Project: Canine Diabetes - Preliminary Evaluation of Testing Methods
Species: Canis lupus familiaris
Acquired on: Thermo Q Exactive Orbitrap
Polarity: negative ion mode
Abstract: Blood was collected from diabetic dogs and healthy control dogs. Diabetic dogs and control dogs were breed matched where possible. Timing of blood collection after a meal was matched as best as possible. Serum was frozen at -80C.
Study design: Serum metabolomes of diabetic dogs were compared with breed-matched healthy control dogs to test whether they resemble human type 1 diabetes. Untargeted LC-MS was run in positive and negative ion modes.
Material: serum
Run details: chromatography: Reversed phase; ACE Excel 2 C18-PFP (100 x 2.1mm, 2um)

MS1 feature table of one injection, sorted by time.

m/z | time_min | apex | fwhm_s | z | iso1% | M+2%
790.4278 | 0.71 | 3.3e5 | 3 | - | - | -
808.3978 | 0.71 | 3.1e5 | 1 | - | - | -
734.4652 | 0.71 | 2.9e5 | 1 | - | - | -
738.4637 | 0.71 | 2.8e5 | 1 | - | - | -
589.5690 | 0.71 | 2.8e5 | 1 | - | - | -
647.5294 | 0.71 | 2.6e5 | 1 | - | - | -
591.5675 | 0.71 | 2.4e5 | 1 | - | - | -
74.0241 | 0.71 | 2.2e5 | 1 | - | - | -
464.6419 | 0.71 | 2.0e5 | 1 | - | - | -
636.5201 | 0.71 | 1.9e5 | 1 | - | - | -
682.5022 | 0.71 | 1.8e5 | 1 | - | - | -
456.6538 | 0.71 | 1.3e5 | 2 | - | - | -
510.6223 | 0.71 | 1.3e5 | 2 | - | - | -
572.5731 | 0.71 | 1.2e5 | 2 | - | - | -
83.0246 | 0.71 | 1.2e5 | 1 | - | - | -
448.6679 | 0.71 | 6.2e5 | 1 | - | - | -
616.5524 | 0.71 | 5.8e5 | 1 | 1 | 28 | -
342.7334 | 0.71 | 5.7e5 | 3 | - | - | -
332.7508 | 0.71 | 5.3e5 | 3 | - | - | -
676.5075 | 0.71 | 5.2e5 | 1 | - | - | -
400.6924 | 0.71 | 4.8e5 | 2 | - | - | -
344.7306 | 0.71 | 4.5e5 | 3 | - | - | -
340.7362 | 0.71 | 4.3e5 | 1 | - | - | -
100.0037 | 0.71 | 4.3e5 | 2 | - | - | -
402.6894 | 0.71 | 4.1e5 | 2 | - | - | -
228.8133 | 0.71 | 4.1e5 | 3 | - | - | -
176.0098 | 0.71 | 4.1e5 | 1 | - | - | -
190.0386 | 0.71 | 3.9e5 | 1 | - | - | -
390.7089 | 0.71 | 3.9e5 | 1 | - | - | -
140.8725 | 0.71 | 3.5e5 | 2 | - | - | -
508.6224 | 0.71 | 3.4e5 | 1 | - | - | -
624.5410 | 0.71 | 3.3e5 | 1 | - | - | -
132.8678 | 0.71 | 3.0e5 | 1 | - | - | -
134.8654 | 0.71 | 3.0e5 | 1 | - | - | -
404.6865 | 0.71 | 2.6e5 | 1 | - | - | -
284.8456 | 0.71 | 2.5e5 | 1 | - | - | -
346.7277 | 0.71 | 2.2e5 | 2 | - | - | -
269.9797 | 0.71 | 2.1e5 | 1 | - | - | -
398.6951 | 0.71 | 1.9e5 | 2 | - | - | -
634.5234 | 0.71 | 1.8e5 | 2 | - | - | -
148.9437 | 0.71 | 1.7e5 | 2 | - | - | -
357.8386 | 0.72 | 6.1e5 | 1 | - | - | -
136.8775 | 0.72 | 5.7e5 | 2 | - | - | -
492.8141 | 0.72 | 5.6e5 | 1 | - | - | -
552.7688 | 0.72 | 5.4e5 | 1 | - | - | -
164.8362 | 0.72 | 5.0e5 | 1 | - | - | -
612.7252 | 0.72 | 4.5e5 | 1 | - | - | -
670.6838 | 0.72 | 4.5e5 | 1 | - | - | -
610.7275 | 0.72 | 3.7e5 | 1 | - | - | -
498.8047 | 0.72 | 3.6e5 | 1 | - | - | -
622.7421 | 0.72 | 3.4e5 | 1 | - | - | -
274.9886 | 0.72 | 2.7e5 | 1 | - | - | -
160.0380 | 0.72 | 2.7e5 | 2 | - | - | -
444.8834 | 0.72 | 2.6e5 | 1 | - | - | -
556.7632 | 0.72 | 2.6e5 | 1 | - | - | -
413.8004 | 0.72 | 2.3e5 | 1 | - | - | -
286.8427 | 0.72 | 2.2e5 | 1 | - | - | -
668.6875 | 0.72 | 2.1e5 | 1 | - | - | -
170.8548 | 0.72 | 2.1e5 | 2 | - | - | -
554.7652 | 0.72 | 6.1e5 | 1 | - | - | -
330.9472 | 0.72 | 5.6e5 | 1 | - | - | -
355.8413 | 0.72 | 5.2e5 | 1 | - | - | -
289.0212 | 0.72 | 4.2e5 | 1 | - | - | -
359.8356 | 0.72 | 3.5e5 | 1 | - | - | -
415.7974 | 0.72 | 3.2e5 | 1 | - | - | -
384.9537 | 0.72 | 3.0e5 | 1 | - | - | -
446.8807 | 0.72 | 2.8e5 | 1 | - | - | -
440.8462 | 0.72 | 2.7e5 | 1 | - | - | -
301.8766 | 0.72 | 2.6e5 | 1 | - | - | -
231.0632 | 0.72 | 2.5e5 | 1 | - | - | -
550.7726 | 0.72 | 2.4e5 | 1 | - | - | -
386.9248 | 0.72 | 2.4e5 | 1 | - | - | -
249.9534 | 0.72 | 2.2e5 | 1 | - | - | -
512.7823 | 0.72 | 1.1e5 | 1 | - | - | -
166.8603 | 0.72 | 6.1e5 | 3 | - | - | -
328.9659 | 0.72 | 6.0e5 | 1 | - | - | -
146.9467 | 0.72 | 5.9e5 | 3 | - | - | -
380.8897 | 0.72 | 5.7e5 | 1 | - | - | -
332.9471 | 0.72 | 5.6e5 | 1 | - | - | -
313.1134 | 0.72 | 3.7e5 | 1 | - | - | -
330.9645 | 0.72 | 3.0e5 | 1 | - | - | -
273.0046 | 0.72 | 2.9e5 | 1 | - | - | -
350.0169 | 0.72 | 2.7e5 | 1 | - | - | -
326.9945 | 0.72 | 2.3e5 | 1 | - | - | -
276.9534 | 0.72 | 2.3e5 | 1 | - | - | -
100.0163 | 0.73 | 3.8e5 | 3 | - | - | -
338.9633 | 0.73 | 3.2e5 | 1 | - | - | -
234.9990 | 0.73 | 2.6e5 | 2 | - | - | -
174.0166 | 0.73 | 2.0e5 | 2 | - | - | -
170.9940 | 0.73 | 1.7e5 | 2 | - | - | -
388.9225 | 0.73 | 1.2e5 | 1 | - | - | -
341.0155 | 0.73 | 6.2e5 | 1 | - | - | -
217.1166 | 0.73 | 5.6e5 | 1 | - | - | -
128.0354 | 0.73 | 5.1e5 | 4 | - | - | -
304.0707 | 0.73 | 4.7e5 | 2 | - | - | -
283.0006 | 0.73 | 4.2e5 | 1 | - | - | -
211.0788 | 0.73 | 3.9e5 | 2 | - | - | -
357.1035 | 0.73 | 2.8e5 | 1 | - | - | -
285.0544 | 0.73 | 5.5e5 | 1 | 1 | 24 | -
99.0084 | 0.73 | 4.7e5 | 2 | - | - | -
